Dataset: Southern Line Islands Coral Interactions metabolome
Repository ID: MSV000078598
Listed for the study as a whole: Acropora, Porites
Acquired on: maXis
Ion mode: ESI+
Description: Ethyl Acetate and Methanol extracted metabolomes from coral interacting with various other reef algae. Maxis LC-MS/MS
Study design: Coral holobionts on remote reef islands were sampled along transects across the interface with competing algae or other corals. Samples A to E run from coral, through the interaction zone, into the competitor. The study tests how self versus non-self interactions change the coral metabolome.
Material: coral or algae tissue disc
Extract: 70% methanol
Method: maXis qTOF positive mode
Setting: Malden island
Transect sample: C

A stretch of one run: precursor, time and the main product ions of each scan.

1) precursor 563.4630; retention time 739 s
peak_list = {158.9962: 380, 165.0802: 79, 178.1470: 65, 209.1250: 63, 221.2029: 63, 226.9972: 1000, 227.9982: 82, 242.0551: 67, 243.0285: 78, 284.3506: 105, 285.3583: 91, 289.1638: 73, 359.3036: 70, 496.4003: 67, 560.4388: 81, 560.4951: 75, 561.4821: 151, 561.5383: 153}

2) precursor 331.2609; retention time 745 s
peak_list = {65.0380: 470, 90.9938: 773, 91.0697: 712, 109.1174: 545, 119.1065: 591, 177.0299: 470, 185.0723: 606, 190.1954: 485, 203.1034: 606, 219.2289: 667, 220.0431: 1000, 252.8180: 697, 259.1682: 742, 261.1523: 515, 275.1704: 591, 287.0910: 727, 288.1747: 485, 288.8373: 667}

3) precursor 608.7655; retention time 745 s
peak_list = {121.1244: 382, 146.0783: 405, 163.0937: 427, 226.9896: 794, 242.9654: 573, 245.1909: 397, 263.1795: 680, 280.2121: 435, 284.3478: 1000, 371.3651: 412, 520.6785: 618, 521.6785: 382, 522.6869: 420, 538.6889: 412, 577.4831: 382, 605.5084: 626, 606.5286: 656, 608.7746: 733}

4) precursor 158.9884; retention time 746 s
peak_list = {104.0744: 271, 115.0769: 427, 132.1049: 531, 142.0908: 406, 143.1010: 417, 144.1076: 219, 145.1050: 1000, 146.0953: 417, 146.1122: 667, 157.1225: 396}

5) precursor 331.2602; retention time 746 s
peak_list = {91.0695: 796, 107.1056: 796, 119.1086: 756, 158.9893: 613, 161.0945: 878, 191.0947: 674, 195.1332: 613, 197.1180: 756, 207.1793: 898, 217.1658: 613, 233.1638: 714, 249.2021: 531, 255.1572: 551, 260.1479: 918, 285.2072: 857, 315.2344: 796, 329.2339: 898, 329.2667: 1000}

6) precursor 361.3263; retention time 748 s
peak_list = {90.9980: 295, 91.0766: 176, 110.0899: 163, 123.1409: 167, 131.0957: 172, 137.1255: 207, 158.9936: 1000, 165.0667: 159, 177.1222: 198, 179.1732: 203, 193.1188: 189, 220.1345: 247, 227.0013: 181, 241.2093: 167, 277.2381: 181, 307.2719: 163, 343.2132: 176, 359.2667: 194}

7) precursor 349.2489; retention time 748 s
peak_list = {99.0771: 430, 177.1195: 441, 181.1288: 462, 191.1115: 527, 191.1461: 495, 193.1160: 495, 201.1731: 473, 213.0571: 602, 235.1363: 538, 236.1783: 419, 251.1781: 430, 265.2341: 495, 275.2079: 452, 281.1561: 452, 287.2296: 473, 289.2268: 441, 347.2685: 1000, 349.2529: 753}

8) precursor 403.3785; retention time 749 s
peak_list = {109.1209: 621, 154.0777: 595, 179.1359: 608, 185.0557: 595, 203.1542: 757, 209.1212: 689, 213.1792: 595, 227.1774: 675, 240.0823: 608, 264.2107: 595, 275.2168: 1000, 285.1956: 703, 287.2094: 797, 331.2733: 946, 334.3509: 703, 360.2459: 675, 401.3235: 959, 401.3521: 1000}

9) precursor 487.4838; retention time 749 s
peak_list = {158.9919: 551, 201.1702: 469, 227.0004: 469, 235.1729: 857, 239.2164: 581, 305.2689: 684, 357.3766: 449, 358.4046: 479, 372.3678: 479, 373.3864: 459, 377.2812: 459, 412.3949: 469, 421.2662: 521, 427.4002: 1000, 427.4404: 459, 429.3777: 490, 485.3405: 826, 485.4896: 990}

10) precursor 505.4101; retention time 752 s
peak_list = {194.1287: 437, 205.1229: 295, 235.0099: 306, 273.2902: 290, 277.2366: 311, 278.2528: 317, 280.2521: 306, 389.3859: 339, 419.4278: 311, 436.2952: 311, 445.3693: 301, 471.1232: 290, 487.4020: 328, 503.3287: 388, 503.3785: 284, 503.4285: 448, 503.5040: 1000, 503.5497: 355}

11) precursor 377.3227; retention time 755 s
peak_list = {51.9237: 233, 106.9675: 185, 133.0907: 198, 137.1189: 220, 140.1725: 185, 152.1099: 224, 161.0507: 181, 162.9915: 228, 178.1514: 211, 193.1224: 194, 219.1722: 203, 273.1985: 181, 275.2521: 185, 289.2330: 190, 309.3011: 181, 317.2383: 190, 319.2450: 354, 375.3121: 1000}

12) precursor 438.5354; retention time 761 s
peak_list = {123.0646: 363, 186.2200: 1000, 195.1468: 341, 225.1155: 304, 233.0863: 319, 237.1572: 311, 255.1722: 415, 263.1670: 348, 267.1667: 370, 274.7715: 319, 294.0266: 311, 364.2311: 385, 372.2293: 578, 379.2514: 519, 385.1859: 304, 385.2992: 341, 435.3080: 370, 435.3854: 526}

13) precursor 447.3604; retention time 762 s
peak_list = {174.9761: 203, 179.1030: 325, 181.0194: 255, 235.1730: 208, 248.1211: 199, 251.2127: 234, 261.1845: 234, 268.2508: 234, 277.1915: 264, 335.2449: 247, 361.2684: 416, 385.3514: 242, 389.3038: 216, 391.3193: 260, 398.8841: 238, 445.3490: 416, 445.4146: 1000, 445.4450: 722}

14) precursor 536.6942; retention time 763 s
peak_list = {111.0261: 966, 133.0131: 578, 137.0795: 567, 235.1791: 878, 237.1490: 767, 250.1916: 644, 267.1713: 589, 276.2313: 556, 295.2476: 867, 298.9649: 644, 427.3842: 667, 492.6690: 589, 533.3918: 756, 533.4229: 556, 533.4759: 667, 533.6315: 711, 534.3783: 611, 534.6642: 1000}

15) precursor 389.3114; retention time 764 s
peak_list = {115.0813: 457, 133.0087: 509, 161.0487: 397, 173.0507: 371, 179.2134: 466, 189.0138: 552, 190.1238: 388, 193.1187: 388, 197.1393: 440, 205.1477: 474, 223.1745: 405, 243.8932: 466, 245.1133: 379, 316.2955: 440, 319.2370: 431, 331.2114: 414, 341.2477: 431, 387.2547: 1000}

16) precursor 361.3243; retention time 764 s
peak_list = {96.0759: 442, 122.0883: 558, 123.0633: 478, 123.0999: 363, 142.1288: 434, 147.0230: 354, 158.9902: 1000, 203.1399: 345, 245.1912: 354, 254.1449: 398, 271.1849: 363, 273.2379: 549, 293.2165: 796, 302.1868: 398, 310.9446: 434, 315.2450: 354, 323.2039: 336, 359.2663: 575}

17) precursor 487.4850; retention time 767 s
peak_list = {100.1043: 210, 123.0681: 237, 135.0149: 215, 157.0891: 233, 158.9940: 461, 181.1230: 288, 245.1939: 224, 249.1569: 251, 251.1643: 233, 277.1837: 233, 291.1937: 260, 307.2422: 219, 375.3232: 251, 389.2845: 237, 484.3345: 210, 485.4425: 461, 485.4874: 1000, 487.4911: 891}

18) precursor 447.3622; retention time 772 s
peak_list = {123.0676: 297, 147.0725: 320, 158.9944: 541, 173.0472: 291, 193.1221: 273, 211.1750: 297, 236.1836: 273, 271.1365: 279, 289.3003: 279, 290.3033: 273, 387.2957: 512, 389.3747: 395, 391.3860: 285, 402.2502: 291, 444.4390: 326, 445.3407: 995, 445.4067: 889, 445.4478: 1000}

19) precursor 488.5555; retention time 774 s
peak_list = {133.0137: 374, 138.1144: 397, 151.1821: 397, 158.9942: 1000, 170.0845: 351, 193.1199: 542, 196.1830: 343, 217.0820: 397, 226.9988: 550, 247.2200: 366, 302.2344: 351, 309.1914: 359, 321.3167: 374, 361.0406: 397, 427.4090: 351, 443.4703: 382, 485.4741: 450, 485.5043: 412}

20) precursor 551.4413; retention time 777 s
peak_list = {124.0703: 335, 136.1295: 356, 137.0810: 342, 137.1230: 335, 153.0794: 335, 227.0022: 342, 277.1502: 644, 285.2140: 356, 310.3619: 322, 338.2651: 472, 345.1863: 322, 363.2377: 527, 481.3499: 527, 483.3751: 390, 509.6222: 568, 509.6692: 377, 549.4295: 1000, 549.4719: 924}

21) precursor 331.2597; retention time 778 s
peak_list = {87.9746: 816, 99.0946: 755, 119.1057: 1000, 143.1113: 939, 160.1490: 776, 165.1498: 918, 171.1324: 959, 181.1487: 612, 181.9157: 470, 187.1640: 898, 215.1667: 959, 236.2523: 612, 246.1877: 857, 263.1670: 755, 271.2130: 673, 274.1877: 878, 289.1490: 633, 289.1794: 612}

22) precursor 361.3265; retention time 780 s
peak_list = {121.1225: 282, 157.1098: 250, 158.9905: 1000, 179.0136: 263, 193.1133: 333, 195.1684: 250, 199.9102: 301, 205.1192: 263, 223.1317: 295, 226.9928: 289, 237.1545: 269, 241.1716: 244, 275.2420: 269, 281.3017: 250, 306.1895: 365, 314.2492: 244, 327.2783: 301, 359.3221: 423}

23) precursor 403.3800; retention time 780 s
peak_list = {97.0814: 360, 107.9379: 430, 161.1195: 412, 201.1871: 465, 235.1235: 368, 307.2353: 395, 317.2273: 842, 329.1751: 509, 331.2677: 1000, 343.2730: 421, 346.3450: 386, 349.2292: 386, 357.2762: 368, 361.2035: 368, 388.3225: 412, 389.3273: 360, 401.3344: 412, 403.3850: 903}

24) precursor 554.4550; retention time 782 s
peak_list = {195.1351: 407, 216.9673: 415, 226.9913: 1000, 231.7409: 378, 252.1395: 378, 254.3219: 563, 277.2262: 385, 324.3029: 385, 365.2394: 407, 421.4829: 415, 503.3978: 370, 534.6631: 393, 551.4489: 926, 551.4995: 459, 551.7366: 622, 552.4669: 682, 552.7125: 541, 552.7900: 452}

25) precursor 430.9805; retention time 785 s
peak_list = {77.0896: 127, 90.9893: 164, 107.1007: 96, 135.9593: 127, 137.1152: 110, 158.9890: 1000, 159.9952: 100, 164.0972: 92, 226.9856: 317, 249.2176: 92, 293.1651: 106, 301.1631: 98, 320.2402: 104, 345.3221: 112, 359.2722: 100, 363.2408: 94, 428.3173: 123, 429.3289: 204}

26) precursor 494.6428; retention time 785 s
peak_list = {109.1164: 75, 151.1747: 74, 158.9894: 183, 179.1312: 68, 226.9868: 1000, 267.1783: 74, 270.0196: 87, 277.2632: 86, 279.1955: 71, 361.1762: 68, 363.8404: 99, 365.2504: 78, 423.3678: 68, 437.3696: 68, 460.3805: 77, 478.5692: 111, 491.3703: 68, 492.3993: 74}

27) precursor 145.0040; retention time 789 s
peak_list = {101.0356: 246, 103.9722: 918, 105.9685: 239, 121.9867: 589, 122.9837: 246, 123.9905: 381, 131.0851: 306, 131.9856: 1000, 132.9834: 276, 133.9806: 485}

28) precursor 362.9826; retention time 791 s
peak_list = {90.9889: 135, 123.0645: 153, 148.0963: 125, 153.1479: 149, 158.9882: 1000, 159.0096: 142, 197.1833: 125, 226.9866: 534, 227.9836: 128, 258.2023: 217, 266.2309: 192, 279.0843: 142, 296.2457: 135, 304.2020: 135, 317.2180: 249, 319.2455: 185, 320.3561: 142, 361.2725: 242}

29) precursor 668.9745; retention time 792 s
peak_list = {157.1170: 182, 163.1499: 151, 174.9538: 162, 215.1822: 219, 226.9874: 1000, 242.9634: 215, 258.9389: 155, 276.9768: 175, 373.2729: 209, 378.9650: 229, 430.9791: 684, 498.9849: 168, 610.9832: 162, 665.6080: 172, 666.0141: 158, 666.5507: 195, 666.6122: 344, 667.4367: 195}

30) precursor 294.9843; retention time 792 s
peak_list = {90.9860: 194, 109.1200: 97, 123.1043: 97, 158.9881: 1000, 159.9933: 95, 161.1646: 117, 177.1150: 95, 188.0948: 99, 195.1315: 93, 201.0536: 86, 207.1989: 97, 219.1626: 97, 226.9849: 324, 233.1488: 102, 233.1883: 93, 247.1386: 119, 276.2518: 97, 293.2139: 274}

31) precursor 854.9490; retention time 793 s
peak_list = {158.9862: 455, 220.9637: 414, 226.9819: 1000, 281.1431: 505, 310.9567: 556, 347.1989: 434, 349.2118: 475, 351.2332: 475, 379.9593: 475, 430.9809: 414, 440.2192: 455, 446.9602: 455, 522.6883: 455, 570.9056: 455, 587.3134: 576, 649.3049: 505, 658.4844: 444, 853.2954: 929}

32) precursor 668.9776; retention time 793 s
peak_list = {87.0565: 531, 158.9883: 667, 173.1890: 448, 226.9830: 823, 255.1982: 490, 262.9576: 510, 288.9634: 1000, 291.2548: 469, 293.1431: 500, 355.1285: 469, 378.9590: 479, 379.9710: 510, 552.3397: 510, 559.4778: 479, 578.8372: 458, 597.7811: 500, 665.6021: 604, 666.6077: 833}

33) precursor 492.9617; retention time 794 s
peak_list = {100.1233: 406, 150.9684: 509, 154.9588: 434, 183.0327: 443, 214.9486: 1000, 220.9642: 481, 238.1475: 434, 249.9471: 528, 288.9632: 623, 290.1450: 396, 307.2019: 434, 337.2277: 396, 344.9401: 415, 346.9836: 406, 351.9062: 576, 364.7465: 434, 396.9569: 396, 468.3819: 434}

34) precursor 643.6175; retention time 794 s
peak_list = {165.1869: 391, 209.1058: 368, 223.0397: 398, 280.3060: 376, 281.3033: 346, 286.1816: 414, 287.1556: 331, 288.9596: 466, 296.9553: 421, 368.1682: 353, 437.3091: 346, 438.9714: 331, 446.7288: 338, 500.5615: 1000, 501.5717: 406, 537.7948: 346, 543.6452: 361, 641.5358: 376}

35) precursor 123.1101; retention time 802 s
peak_list = {103.9696: 725, 105.9702: 902, 107.0880: 1000, 120.0995: 922, 123.1103: 824}

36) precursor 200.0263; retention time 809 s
peak_list = {108.0684: 453, 109.9512: 427, 116.9531: 359, 120.9730: 1000, 122.9652: 410, 128.9109: 350, 135.0202: 385, 138.9771: 461, 139.0159: 436, 139.9704: 342, 140.9801: 795, 146.9793: 376, 156.9957: 564, 158.9931: 684, 159.0540: 359, 175.0222: 359, 176.9921: 393, 185.1094: 359}

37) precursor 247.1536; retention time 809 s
peak_list = {122.0509: 421, 134.9554: 314, 135.0739: 1000, 136.0897: 438, 140.0811: 364, 145.9315: 273, 156.9947: 306, 157.0346: 256, 163.9918: 463, 165.0181: 430, 166.9208: 322, 166.9825: 322, 167.9433: 355, 188.1795: 298, 195.9414: 380, 204.9787: 289, 205.9557: 405, 223.0189: 281}

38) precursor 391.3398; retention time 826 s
peak_list = {149.0462: 1000, 192.9964: 287, 209.9528: 278, 212.9514: 324, 216.8643: 435, 238.8914: 426, 264.9658: 333, 265.2185: 296, 268.9627: 407, 284.9203: 296, 294.9076: 333, 298.9273: 426, 308.8822: 324, 312.8971: 296, 325.1944: 315, 361.2575: 333, 389.3124: 435, 389.3595: 352}

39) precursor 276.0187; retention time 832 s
peak_list = {71.9490: 481, 121.0787: 461, 128.9607: 461, 134.9615: 394, 147.1338: 414, 154.9563: 635, 156.9922: 817, 167.9381: 394, 179.9490: 414, 192.9688: 721, 195.9473: 423, 198.9580: 606, 200.9774: 961, 216.9707: 606, 222.9743: 539, 234.8660: 577, 234.9861: 1000, 252.9645: 500}

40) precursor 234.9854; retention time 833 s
peak_list = {121.1203: 576, 136.9406: 434, 139.1356: 455, 150.0063: 495, 154.9577: 545, 157.0022: 444, 165.9228: 525, 166.9846: 808, 167.9433: 515, 171.9940: 545, 183.9413: 565, 187.9857: 525, 190.9741: 485, 194.9842: 475, 208.9964: 465, 213.9168: 455, 215.0015: 434, 234.9854: 1000}

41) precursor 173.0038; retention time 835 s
peak_list = {116.9897: 364, 126.9859: 655, 130.0278: 1000, 131.9479: 473, 133.9975: 836, 134.9647: 800, 138.9666: 600, 141.9720: 473, 148.0407: 945, 150.0356: 709, 150.9904: 146, 156.9948: 873}

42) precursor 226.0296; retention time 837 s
peak_list = {100.9747: 343, 101.9781: 261, 113.1084: 284, 116.9918: 284, 117.9799: 269, 118.9375: 366, 118.9852: 366, 128.9833: 313, 138.9550: 328, 138.9823: 1000, 140.9794: 291, 148.9720: 485, 156.9947: 679, 166.9824: 343, 169.9820: 269, 178.0025: 269, 184.9967: 336, 185.1175: 321}
